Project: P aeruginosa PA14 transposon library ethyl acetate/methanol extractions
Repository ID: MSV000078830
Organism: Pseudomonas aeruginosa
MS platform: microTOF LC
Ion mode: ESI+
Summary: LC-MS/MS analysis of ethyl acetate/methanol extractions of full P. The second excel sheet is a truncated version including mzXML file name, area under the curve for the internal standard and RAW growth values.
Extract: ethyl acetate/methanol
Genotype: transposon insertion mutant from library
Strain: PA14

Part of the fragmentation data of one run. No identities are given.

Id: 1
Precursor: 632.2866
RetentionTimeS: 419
masses: [138.0572,234.1617,235.0600,285.0183,286.1837,311.1713,349.1682,349.3111,400.3598,439.3622,501.3711,527.2443,591.4528,618.9393,629.4177,632.2925]
heights: [95,72,72,55,46,58,72,78,66,61,87,92,78,81,81,999]

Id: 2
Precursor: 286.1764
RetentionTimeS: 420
masses: [56.9180,66.8940,111.0312,130.0727,132.0428,133.0555,145.0485,146.0576,147.0679,148.0656,154.0584,174.0593,175.0618,176.0646,184.0697,185.0836,186.0541,187.0562,188.0706,193.0694,198.0880,200.0719,201.0717,202.0855,214.0891,228.1340,242.1487,286.1791]
heights: [24,20,18,17,17,22,17,141,61,18,20,57,483,69,33,18,504,95,156,17,22,61,61,60,30,20,18,999]

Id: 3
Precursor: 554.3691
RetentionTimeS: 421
masses: [177.1085,191.0554,193.1226,274.1791,286.1815,300.3600,310.3059,328.2310,336.1774,381.2486,404.2461,517.3093,525.2699,550.6201,551.3879,551.6349,552.3738,552.6285,554.3715]
heights: [61,88,107,61,59,67,51,77,69,139,77,53,56,134,128,312,85,72,999]

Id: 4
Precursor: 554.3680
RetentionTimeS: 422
masses: [107.0841,177.1084,188.0976,193.0958,220.1278,242.0493,258.2069,261.2578,274.1789,288.1958,313.1642,323.2494,348.0965,363.2543,373.1983,379.2067,381.2575,385.4634,455.4318,501.3560,511.4051,512.3168,514.4135,535.4351,550.6266,551.6297,552.2985,554.3751]
heights: [157,191,201,152,127,113,122,147,127,113,191,191,132,157,127,113,284,162,113,137,108,113,108,166,215,558,132,999]

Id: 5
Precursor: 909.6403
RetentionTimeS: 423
masses: [89.0633,113.1297,188.0627,219.1265,286.2136,288.1981,289.2029,342.3408,343.2377,378.3260,379.2564,385.2382,386.3650,406.3245,413.2665,441.2917,450.3179,457.3654,475.3695,481.3642,495.2945,519.4284,524.4078,566.4540,762.5275,905.3535,909.6476]
heights: [48,88,63,48,60,50,45,58,68,50,95,88,50,55,48,40,48,48,60,73,48,48,68,50,68,40,999]

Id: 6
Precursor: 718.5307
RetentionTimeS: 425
masses: [85.0538,85.1025,95.0931,97.0987,121.1059,135.1185,137.1302,138.1547,237.2186,239.2454,247.2340,261.1657,265.2549,266.2563,280.2641,282.2781,308.2972,313.1987,313.2823,321.2741,323.2845,339.2914,340.2808,575.5031,576.5038,577.5208,578.5169,579.5344]
heights: [46,46,51,47,42,41,76,53,44,52,60,42,263,46,66,165,91,42,46,49,39,76,52,568,242,999,411,73]

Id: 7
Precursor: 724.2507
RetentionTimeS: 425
masses: [195.9856,279.1179,280.1112,333.0324,351.0473,359.0437,399.0701,403.1002,415.1092,417.1082,433.1113,435.1136,479.0251,493.1418,549.2095,579.5265,627.1710,629.1545,667.2019,668.2029,669.2048,669.6686,683.2318,684.2352,685.2297,686.2294,701.2238,701.5779]
heights: [33,51,32,49,28,36,39,27,44,51,27,48,31,27,29,28,69,35,89,29,53,27,999,252,451,106,36,38]

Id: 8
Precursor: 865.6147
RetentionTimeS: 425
masses: [89.0590,121.0957,164.1393,177.1087,184.1761,188.1068,244.1269,252.2301,258.1460,260.1777,286.1819,300.1948,301.1232,325.0634,333.0995,386.3533,413.2640,429.3065,431.2502,459.2769,471.0998,473.1080,473.3781,475.2872,479.3675,513.2876,554.3538,865.6234]
heights: [124,108,124,128,112,105,124,112,89,101,77,81,81,197,77,197,190,77,81,128,81,132,81,77,81,97,85,999]

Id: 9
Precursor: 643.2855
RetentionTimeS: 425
masses: [144.0755,166.0968,251.1683,260.1723,279.0880,283.2671,286.1793,383.1900,393.3002,400.2963,420.4119,475.2594,641.3407,643.2913]
heights: [90,108,80,126,49,90,139,93,52,62,54,59,41,999]

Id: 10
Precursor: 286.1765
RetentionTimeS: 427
masses: [146.0601,147.0661,159.0672,160.0737,162.0649,173.0690,174.0632,175.0621,176.0707,183.0656,184.1158,185.1237,186.0547,187.0582,188.0726,189.0750,200.0709,201.0662,202.0809,203.0896,214.7830,214.9859,215.0700,216.0963,221.9765,284.1689,284.3272,286.1806]
heights: [114,95,37,35,22,25,34,334,29,30,30,19,510,52,150,43,89,26,76,26,20,23,27,24,26,20,29,999]

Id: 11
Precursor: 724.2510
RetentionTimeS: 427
masses: [149.0196,173.1445,226.9452,302.9801,331.2295,333.0397,359.0382,360.0433,369.0854,399.0898,415.0954,417.1008,431.1050,433.1141,434.1048,477.0561,488.3695,549.2160,582.7278,627.1686,667.2080,668.1997,669.1910,683.2320,684.2354,685.2256,686.2389,721.3536]
heights: [33,26,40,35,29,29,109,53,34,44,34,57,31,59,34,57,31,39,32,81,91,38,62,999,286,317,61,33]

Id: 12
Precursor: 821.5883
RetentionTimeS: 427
masses: [101.1024,153.1266,196.1197,197.0671,198.0795,199.1261,219.1650,243.0726,245.0043,286.1741,288.1913,313.1765,321.3394,327.2278,365.9697,413.2646,428.2871,429.2349,432.1909,455.3245,468.3236,506.3511,510.3412,510.8487,565.2429,736.4950,760.5072,821.5977]
heights: [98,56,49,67,96,58,49,58,60,98,69,65,49,65,51,120,56,229,53,62,56,78,334,87,69,51,71,999]
